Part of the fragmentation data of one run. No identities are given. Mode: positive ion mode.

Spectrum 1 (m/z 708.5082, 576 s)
| m/z | Relative intensity |
| ----- | ----- |
| 115.0754 | 15 |
| 175.1374 | 16 |
| 361.9886 | 15 |
| 495.2637 | 45 |
| 496.2661 | 15 |
| 551.3231 | 50 |
| 551.4153 | 15 |
| 552.3235 | 20 |
| 607.3897 | 55 |
| 608.3963 | 56 |
| 609.3906 | 15 |
| 663.4521 | 100 |
| 664.4579 | 25 |
| 665.4538 | 19 |

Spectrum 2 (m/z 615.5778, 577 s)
| m/z | Relative intensity |
| ----- | ----- |
| 87.0392 | 50 |
| 121.1017 | 37 |
| 137.0963 | 38 |
| 169.0388 | 48 |
| 256.2714 | 32 |
| 286.0206 | 51 |
| 331.1842 | 37 |
| 445.5370 | 38 |
| 525.4380 | 33 |
| 557.1611 | 42 |
| 573.3760 | 34 |
| 597.2524 | 35 |
| 612.8943 | 44 |
| 615.5781 | 100 |

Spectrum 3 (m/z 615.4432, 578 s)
| m/z | Relative intensity |
| ----- | ----- |
| 133.0857 | 11 |
| 162.0623 | 12 |
| 175.1302 | 12 |
| 185.0855 | 13 |
| 223.1423 | 11 |
| 271.9904 | 12 |
| 409.3431 | 12 |
| 573.3508 | 14 |
| 573.5247 | 13 |
| 587.7072 | 13 |
| 605.3500 | 11 |
| 612.2706 | 11 |
| 612.9152 | 11 |
| 615.4400 | 100 |

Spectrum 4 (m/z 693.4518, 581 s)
| m/z | Relative intensity |
| ----- | ----- |
| 125.1003 | 11 |
| 157.1226 | 11 |
| 211.0931 | 11 |
| 333.2714 | 11 |
| 437.2094 | 16 |
| 438.2375 | 11 |
| 485.3869 | 11 |
| 505.3502 | 31 |
| 506.3568 | 14 |
| 544.7131 | 10 |
| 599.4944 | 12 |
| 645.4766 | 11 |
| 690.4724 | 11 |
| 693.4558 | 100 |

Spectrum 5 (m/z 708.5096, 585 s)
| m/z | Relative intensity |
| ----- | ----- |
| 313.2726 | 8 |
| 495.2638 | 58 |
| 496.2658 | 16 |
| 551.3275 | 82 |
| 552.3320 | 26 |
| 553.3307 | 20 |
| 554.3353 | 10 |
| 607.3892 | 69 |
| 608.3940 | 60 |
| 640.2698 | 8 |
| 663.4529 | 100 |
| 664.4540 | 43 |
| 665.4617 | 9 |
| 708.5045 | 9 |

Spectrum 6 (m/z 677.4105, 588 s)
| m/z | Relative intensity |
| ----- | ----- |
| 235.0956 | 12 |
| 381.2200 | 11 |
| 439.2068 | 15 |
| 440.0830 | 14 |
| 495.2665 | 85 |
| 496.2713 | 25 |
| 551.3243 | 77 |
| 552.3291 | 24 |
| 607.3903 | 100 |
| 608.3928 | 33 |
| 663.4501 | 77 |
| 664.4590 | 51 |
| 674.4558 | 14 |
| 677.4127 | 60 |

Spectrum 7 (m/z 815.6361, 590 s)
| m/z | Relative intensity |
| ----- | ----- |
| 127.1477 | 6 |
| 184.0737 | 100 |
| 185.0783 | 7 |
| 207.9989 | 48 |
| 628.5365 | 6 |
| 629.5410 | 7 |
| 631.5656 | 30 |
| 631.6458 | 6 |
| 632.5662 | 15 |
| 725.5074 | 6 |
| 811.6135 | 6 |
| 812.5375 | 11 |
| 813.5577 | 13 |
| 815.6365 | 7 |

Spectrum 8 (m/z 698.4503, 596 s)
| m/z | Relative intensity |
| ----- | ----- |
| 87.0441 | 16 |
| 171.0974 | 6 |
| 200.1223 | 11 |
| 203.1268 | 13 |
| 229.1405 | 13 |
| 255.1592 | 11 |
| 258.1655 | 16 |
| 261.1662 | 8 |
| 319.2071 | 8 |
| 475.2906 | 7 |
| 695.4136 | 6 |
| 695.9643 | 9 |
| 696.4744 | 6 |
| 698.4482 | 100 |

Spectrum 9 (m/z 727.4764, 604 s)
| m/z | Relative intensity |
| ----- | ----- |
| 307.2961 | 9 |
| 339.2899 | 100 |
| 340.2946 | 15 |
| 364.2599 | 8 |
| 367.3214 | 36 |
| 368.3272 | 6 |
| 392.2939 | 30 |
| 393.2944 | 6 |
| 462.3015 | 7 |
| 589.5536 | 28 |
| 590.5611 | 7 |
| 685.4345 | 71 |
| 686.4398 | 32 |
| 687.4484 | 9 |

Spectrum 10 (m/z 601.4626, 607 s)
| m/z | Relative intensity |
| ----- | ----- |
| 175.0779 | 11 |
| 188.0887 | 11 |
| 214.1107 | 11 |
| 226.9475 | 10 |
| 248.8766 | 13 |
| 337.2721 | 12 |
| 344.2218 | 11 |
| 435.0232 | 14 |
| 436.7870 | 13 |
| 471.3279 | 14 |
| 515.3137 | 13 |
| 533.3885 | 11 |
| 599.5187 | 12 |
| 601.4699 | 100 |

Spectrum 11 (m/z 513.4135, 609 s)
| m/z | Relative intensity |
| ----- | ----- |
| 88.0756 | 12 |
| 119.0828 | 12 |
| 121.0934 | 10 |
| 132.9897 | 12 |
| 149.0978 | 10 |
| 215.1769 | 15 |
| 310.2802 | 10 |
| 319.8063 | 10 |
| 349.1077 | 13 |
| 354.2221 | 10 |
| 373.2828 | 11 |
| 381.7994 | 10 |
| 469.3109 | 19 |
| 513.4138 | 100 |

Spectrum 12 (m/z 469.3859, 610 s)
| m/z | Relative intensity |
| ----- | ----- |
| 101.0661 | 5 |
| 117.0524 | 8 |
| 162.9138 | 7 |
| 197.9501 | 6 |
| 244.2975 | 5 |
| 263.1563 | 7 |
| 270.2428 | 7 |
| 302.2131 | 5 |
| 339.2977 | 6 |
| 374.2010 | 6 |
| 386.2672 | 6 |
| 416.6553 | 6 |
| 467.3016 | 5 |
| 469.3843 | 100 |

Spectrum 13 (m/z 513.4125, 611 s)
| m/z | Relative intensity |
| ----- | ----- |
| 73.0255 | 10 |
| 177.1144 | 15 |
| 187.0706 | 10 |
| 256.2619 | 15 |
| 318.7902 | 9 |
| 363.7921 | 9 |
| 389.0695 | 9 |
| 438.5296 | 13 |
| 446.0839 | 10 |
| 453.8425 | 11 |
| 455.3598 | 9 |
| 469.3610 | 9 |
| 471.4445 | 10 |
| 513.4108 | 100 |

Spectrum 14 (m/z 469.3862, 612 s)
| m/z | Relative intensity |
| ----- | ----- |
| 55.9640 | 7 |
| 107.9645 | 8 |
| 174.1270 | 8 |
| 181.1529 | 10 |
| 229.2140 | 6 |
| 254.2467 | 17 |
| 270.2721 | 9 |
| 330.1656 | 8 |
| 381.7406 | 8 |
| 423.2584 | 9 |
| 427.2716 | 9 |
| 458.3294 | 12 |
| 466.3994 | 13 |
| 469.3850 | 100 |

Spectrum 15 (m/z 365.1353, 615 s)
| m/z | Relative intensity |
| ----- | ----- |
| 183.1842 | 100 |
| 197.1038 | 39 |
| 200.0815 | 76 |
| 247.1395 | 53 |
| 264.2799 | 34 |
| 279.1216 | 56 |
| 345.2446 | 46 |
| 349.3269 | 46 |
| 365.1359 | 61 |

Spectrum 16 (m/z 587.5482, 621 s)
| m/z | Relative intensity |
| ----- | ----- |
| 115.0779 | 14 |
| 179.0960 | 12 |
| 229.1569 | 15 |
| 307.2202 | 13 |
| 335.2672 | 12 |
| 363.0038 | 17 |
| 363.2538 | 12 |
| 382.7628 | 13 |
| 402.8340 | 11 |
| 441.3480 | 17 |
| 552.4102 | 15 |
| 561.4075 | 11 |
| 579.8979 | 16 |
| 587.5487 | 100 |

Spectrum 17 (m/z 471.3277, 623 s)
| m/z | Relative intensity |
| ----- | ----- |
| 157.0108 | 11 |
| 184.8909 | 13 |
| 193.0804 | 11 |
| 216.1019 | 13 |
| 324.8916 | 10 |
| 354.9028 | 8 |
| 369.1307 | 9 |
| 369.2682 | 10 |
| 378.0405 | 12 |
| 425.3180 | 8 |
| 469.3059 | 9 |
| 469.3377 | 10 |
| 469.3820 | 11 |
| 471.3268 | 100 |

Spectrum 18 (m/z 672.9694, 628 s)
| m/z | Relative intensity |
| ----- | ----- |
| 158.1283 | 56 |
| 177.1217 | 60 |
| 206.1375 | 60 |
| 206.1604 | 67 |
| 215.1266 | 50 |
| 215.1630 | 64 |
| 227.1267 | 100 |
| 234.1757 | 52 |
| 235.1654 | 62 |
| 313.2062 | 52 |
| 433.0053 | 52 |
| 669.9346 | 70 |
| 670.9388 | 94 |
| 672.9760 | 57 |

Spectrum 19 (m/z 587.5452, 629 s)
| m/z | Relative intensity |
| ----- | ----- |
| 120.0041 | 13 |
| 137.1360 | 11 |
| 163.9962 | 17 |
| 173.0766 | 18 |
| 248.8544 | 12 |
| 259.9572 | 12 |
| 283.2810 | 14 |
| 295.1734 | 15 |
| 323.9604 | 11 |
| 338.9787 | 12 |
| 412.8655 | 13 |
| 452.7922 | 12 |
| 566.3916 | 11 |
| 587.5488 | 100 |

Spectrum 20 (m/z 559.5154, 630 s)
| m/z | Relative intensity |
| ----- | ----- |
| 91.0534 | 26 |
| 203.1295 | 23 |
| 243.8378 | 34 |
| 277.1355 | 21 |
| 338.0027 | 22 |
| 344.7642 | 28 |
| 350.2188 | 21 |
| 385.1896 | 27 |
| 451.3008 | 25 |
| 456.1108 | 27 |
| 461.4872 | 33 |
| 537.3717 | 29 |
| 556.6887 | 23 |
| 559.5185 | 100 |

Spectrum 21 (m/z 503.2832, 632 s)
| m/z | Relative intensity |
| ----- | ----- |
| 98.0730 | 9 |
| 115.0800 | 13 |
| 122.0709 | 9 |
| 194.0928 | 9 |
| 317.8965 | 10 |
| 346.2460 | 9 |
| 355.3076 | 9 |
| 371.1562 | 10 |
| 418.2393 | 9 |
| 457.2742 | 18 |
| 498.1272 | 12 |
| 501.2981 | 12 |
| 501.3632 | 15 |
| 503.2816 | 100 |

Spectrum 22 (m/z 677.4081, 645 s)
| m/z | Relative intensity |
| ----- | ----- |
| 110.0712 | 14 |
| 144.9999 | 12 |
| 158.1763 | 12 |
| 216.9270 | 11 |
| 243.0749 | 13 |
| 317.2483 | 17 |
| 323.9789 | 13 |
| 351.2241 | 19 |
| 381.3138 | 13 |
| 429.2919 | 12 |
| 574.6447 | 12 |
| 652.9286 | 13 |
| 653.8687 | 11 |
| 677.4055 | 100 |

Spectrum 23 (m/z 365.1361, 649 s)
| m/z | Relative intensity |
| ----- | ----- |
| 114.0969 | 48 |
| 158.9646 | 42 |
| 183.1858 | 67 |
| 184.1726 | 42 |
| 184.8885 | 42 |
| 189.1343 | 42 |
| 213.0445 | 33 |
| 278.1722 | 30 |
| 281.1174 | 58 |
| 305.1470 | 36 |
| 307.2201 | 37 |
| 345.7355 | 39 |
| 349.3123 | 100 |
| 350.1740 | 58 |

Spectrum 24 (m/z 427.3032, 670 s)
| m/z | Relative intensity |
| ----- | ----- |
| 90.9869 | 14 |
| 102.1279 | 14 |
| 134.0735 | 11 |
| 140.9023 | 11 |
| 159.1675 | 10 |
| 227.0280 | 11 |
| 260.8842 | 11 |
| 265.1007 | 16 |
| 324.3280 | 11 |
| 349.2963 | 13 |
| 392.9997 | 11 |
| 425.1822 | 12 |
| 425.3731 | 11 |
| 427.3014 | 100 |

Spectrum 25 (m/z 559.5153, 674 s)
| m/z | Relative intensity |
| ----- | ----- |
| 80.9481 | 11 |
| 139.0770 | 9 |
| 140.0469 | 11 |
| 162.9970 | 12 |
| 184.8904 | 19 |
| 281.2933 | 10 |
| 282.2710 | 11 |
| 291.2212 | 9 |
| 316.9817 | 11 |
| 362.1020 | 10 |
| 423.1224 | 10 |
| 434.3547 | 11 |
| 515.3185 | 21 |
| 559.5122 | 100 |

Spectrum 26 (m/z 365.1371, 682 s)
| m/z | Relative intensity |
| ----- | ----- |
| 158.9624 | 68 |
| 172.0925 | 100 |
| 184.1810 | 91 |
| 303.1922 | 63 |
| 324.3263 | 77 |
| 327.2289 | 79 |
| 348.1799 | 65 |
| 349.3312 | 98 |

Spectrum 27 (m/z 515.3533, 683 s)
| m/z | Relative intensity |
| ----- | ----- |
| 121.0608 | 15 |
| 172.9753 | 13 |
| 187.9093 | 17 |
| 291.2296 | 13 |
| 325.0825 | 13 |
| 347.1758 | 14 |
| 408.7896 | 14 |
| 426.8128 | 13 |
| 469.3314 | 13 |
| 470.3069 | 17 |
| 513.3777 | 17 |
| 513.4351 | 32 |
| 513.5118 | 13 |
| 515.3547 | 100 |

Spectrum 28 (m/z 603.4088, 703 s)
| m/z | Relative intensity |
| ----- | ----- |
| 181.9474 | 13 |
| 216.9207 | 13 |
| 223.1095 | 13 |
| 246.0994 | 13 |
| 259.0253 | 14 |
| 281.0971 | 14 |
| 346.8968 | 13 |
| 346.9930 | 18 |
| 399.1833 | 15 |
| 409.2584 | 13 |
| 415.2560 | 14 |
| 567.4470 | 17 |
| 601.6286 | 15 |
| 603.4016 | 100 |

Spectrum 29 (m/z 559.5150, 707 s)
| m/z | Relative intensity |
| ----- | ----- |
| 158.9650 | 14 |
| 200.9705 | 11 |
| 217.0759 | 15 |
| 226.9562 | 20 |
| 230.9928 | 12 |
| 265.1719 | 14 |
| 299.1999 | 12 |
| 304.9765 | 10 |
| 324.0426 | 12 |
| 337.1439 | 10 |
| 357.2093 | 10 |
| 390.9965 | 11 |
| 515.3085 | 16 |
| 559.5156 | 100 |

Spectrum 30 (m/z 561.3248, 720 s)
| m/z | Relative intensity |
| ----- | ----- |
| 96.9192 | 12 |
| 140.0478 | 16 |
| 182.9211 | 15 |
| 192.9209 | 16 |
| 194.0159 | 15 |
| 255.9548 | 16 |
| 282.2818 | 13 |
| 406.8551 | 16 |
| 515.3304 | 22 |
| 516.3199 | 13 |
| 542.6396 | 13 |
| 559.3817 | 95 |
| 559.5215 | 80 |
| 561.3218 | 100 |

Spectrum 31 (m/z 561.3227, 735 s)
| m/z | Relative intensity |
| ----- | ----- |
| 132.9894 | 15 |
| 158.9621 | 15 |
| 166.1057 | 15 |
| 184.8855 | 21 |
| 190.8989 | 14 |
| 217.0761 | 14 |
| 280.2614 | 15 |
| 515.3130 | 31 |
| 557.9648 | 15 |
| 559.3782 | 83 |
| 559.4662 | 13 |
| 559.5161 | 100 |
| 559.6329 | 16 |
| 561.3242 | 93 |

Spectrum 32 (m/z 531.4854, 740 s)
| m/z | Relative intensity |
| ----- | ----- |
| 90.9769 | 21 |
| 107.9647 | 12 |
| 158.9618 | 33 |
| 159.0251 | 14 |
| 162.0499 | 13 |
| 224.9250 | 12 |
| 226.9519 | 32 |
| 228.9256 | 15 |
| 260.1213 | 15 |
| 335.1221 | 14 |
| 352.7908 | 14 |
| 506.9375 | 19 |
| 529.8464 | 13 |
| 531.4847 | 100 |

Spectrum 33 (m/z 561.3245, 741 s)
| m/z | Relative intensity |
| ----- | ----- |
| 216.9213 | 20 |
| 240.9476 | 15 |
| 289.0757 | 15 |
| 310.3189 | 19 |
| 330.2023 | 16 |
| 345.8286 | 22 |
| 355.9903 | 17 |
| 357.0563 | 16 |
| 513.3715 | 16 |
| 515.3207 | 36 |
| 550.4085 | 16 |
| 559.3852 | 59 |
| 559.5203 | 100 |
| 561.3282 | 95 |

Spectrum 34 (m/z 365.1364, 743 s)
| m/z | Relative intensity |
| ----- | ----- |
| 90.9759 | 39 |
| 126.9780 | 36 |
| 158.9701 | 39 |
| 159.9717 | 50 |
| 160.0320 | 100 |
| 161.0143 | 52 |
| 168.9932 | 34 |
| 183.1817 | 48 |
| 184.8887 | 32 |
| 223.0094 | 54 |
| 226.9511 | 39 |
| 247.1679 | 34 |
| 249.1093 | 56 |
| 321.2339 | 26 |

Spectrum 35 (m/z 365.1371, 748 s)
| m/z | Relative intensity |
| ----- | ----- |
| 90.9764 | 96 |
| 124.1085 | 74 |
| 166.1594 | 90 |
| 170.9934 | 94 |
| 183.1837 | 85 |
| 226.9472 | 66 |
| 227.0011 | 68 |
| 229.0784 | 76 |
| 235.9986 | 76 |
| 241.0518 | 82 |
| 255.1655 | 69 |
| 257.8653 | 100 |
| 324.3147 | 72 |
| 365.1425 | 100 |

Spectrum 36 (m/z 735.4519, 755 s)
| m/z | Relative intensity |
| ----- | ----- |
| 82.9477 | 14 |
| 104.0780 | 13 |
| 134.0119 | 14 |
| 236.9990 | 14 |
| 258.1663 | 14 |
| 260.9589 | 12 |
| 303.8989 | 14 |
| 339.2878 | 12 |
| 344.2152 | 13 |
| 391.7332 | 12 |
| 611.3724 | 14 |
| 628.9555 | 14 |
| 733.5437 | 12 |
| 735.4533 | 100 |

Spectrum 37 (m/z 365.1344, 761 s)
| m/z | Relative intensity |
| ----- | ----- |
| 80.9501 | 70 |
| 81.0324 | 87 |
| 90.9750 | 69 |
| 158.9656 | 77 |
| 160.0366 | 61 |
| 162.0598 | 74 |
| 184.1726 | 83 |
| 184.8855 | 70 |
| 185.8869 | 90 |
| 226.0739 | 100 |
| 307.1086 | 63 |
| 322.3384 | 71 |
| 337.1041 | 73 |
| 363.1893 | 73 |

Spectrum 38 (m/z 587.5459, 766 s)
| m/z | Relative intensity |
| ----- | ----- |
| 90.9793 | 18 |
| 176.0152 | 17 |
| 216.9248 | 20 |
| 217.0963 | 16 |
| 221.1393 | 14 |
| 243.9491 | 17 |
| 261.0928 | 16 |
| 302.0017 | 18 |
| 316.9821 | 19 |
| 326.9008 | 14 |
| 334.9828 | 15 |
| 449.9160 | 18 |
| 460.3269 | 16 |
| 587.5466 | 100 |

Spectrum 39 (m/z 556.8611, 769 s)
| m/z | Relative intensity |
| ----- | ----- |
| 120.9692 | 73 |
| 140.9740 | 56 |
| 146.9797 | 63 |
| 158.9648 | 100 |
| 173.0175 | 58 |
| 180.0319 | 62 |
| 283.1656 | 59 |
| 352.8032 | 67 |
| 401.1143 | 62 |
| 488.7991 | 75 |
| 491.8054 | 72 |
| 554.3723 | 68 |
| 554.4284 | 63 |
| 554.8404 | 89 |

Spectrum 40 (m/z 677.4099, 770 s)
| m/z | Relative intensity |
| ----- | ----- |
| 135.0031 | 14 |
| 162.9951 | 14 |
| 176.1028 | 19 |
| 216.9204 | 21 |
| 226.9492 | 21 |
| 255.0614 | 13 |
| 278.1859 | 18 |
| 315.0006 | 15 |
| 371.3383 | 13 |
| 377.2569 | 14 |
| 385.2173 | 13 |
| 545.4528 | 15 |
| 552.2753 | 13 |
| 677.4045 | 100 |

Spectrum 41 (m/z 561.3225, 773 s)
| m/z | Relative intensity |
| ----- | ----- |
| 134.0206 | 11 |
| 218.9221 | 12 |
| 221.9738 | 12 |
| 226.9485 | 21 |
| 234.8914 | 14 |
| 254.9751 | 12 |
| 310.3111 | 13 |
| 328.7978 | 12 |
| 505.9477 | 12 |
| 513.3972 | 18 |
| 559.3791 | 57 |
| 559.4521 | 15 |
| 559.5173 | 63 |
| 561.3226 | 100 |

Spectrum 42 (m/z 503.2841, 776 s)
| m/z | Relative intensity |
| ----- | ----- |
| 132.9828 | 12 |
| 168.0769 | 13 |
| 176.0672 | 14 |
| 184.8869 | 13 |
| 196.1672 | 12 |
| 245.1093 | 14 |
| 353.1007 | 12 |
| 399.2403 | 21 |
| 413.7476 | 12 |
| 449.2177 | 14 |
| 457.2868 | 16 |
| 461.7026 | 18 |
| 501.3910 | 13 |
| 503.2839 | 100 |

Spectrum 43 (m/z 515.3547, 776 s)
| m/z | Relative intensity |
| ----- | ----- |
| 80.9574 | 24 |
| 87.0247 | 18 |
| 90.9739 | 13 |
| 143.0146 | 14 |
| 209.1172 | 15 |
| 256.2615 | 13 |
| 257.7096 | 16 |
| 283.2584 | 13 |
| 288.9980 | 14 |
| 289.3157 | 16 |
| 310.9810 | 14 |
| 432.2339 | 14 |
| 445.2325 | 14 |
| 515.3527 | 100 |

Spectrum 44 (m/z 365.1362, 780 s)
| m/z | Relative intensity |
| ----- | ----- |
| 121.9988 | 60 |
| 183.1855 | 100 |
| 212.0079 | 36 |
| 259.1258 | 50 |
| 262.2679 | 40 |
| 279.8966 | 84 |
| 330.1704 | 53 |
| 339.2878 | 41 |
| 340.2955 | 85 |

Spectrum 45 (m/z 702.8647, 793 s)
| m/z | Relative intensity |
| ----- | ----- |
| 158.9657 | 14 |
| 200.9489 | 5 |
| 226.9510 | 100 |
| 227.9541 | 4 |
| 272.2866 | 5 |
| 294.9483 | 5 |
| 313.2807 | 6 |
| 362.9311 | 29 |
| 408.8783 | 4 |
| 430.9154 | 5 |
| 700.3813 | 4 |

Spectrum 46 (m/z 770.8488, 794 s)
| m/z | Relative intensity |
| ----- | ----- |
| 90.9779 | 13 |
| 137.1129 | 10 |
| 140.0708 | 12 |
| 158.9603 | 17 |
| 163.0000 | 10 |
| 184.0699 | 38 |
| 226.9504 | 100 |
| 294.9340 | 16 |
| 362.9265 | 25 |
| 430.9132 | 24 |
| 434.9235 | 9 |
| 497.1114 | 10 |
| 575.1779 | 10 |
| 633.5825 | 11 |

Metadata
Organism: Mus musculus
Instrument: maXis
Study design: Metabolomes of organs from germ-free and specific pathogen free female mice were profiled to see how the microbiota shapes the chemistry of many body sites. Tissues were extracted with ethanol-water or methanol-water, with blanks and pooled mixes included.
Health: healthy
Genotype: specific pathogen free
Extract: ethanol-water (9:1)
Method: extraction ethanol-water (9:1); C18 positive ESI
Sex: female
Study: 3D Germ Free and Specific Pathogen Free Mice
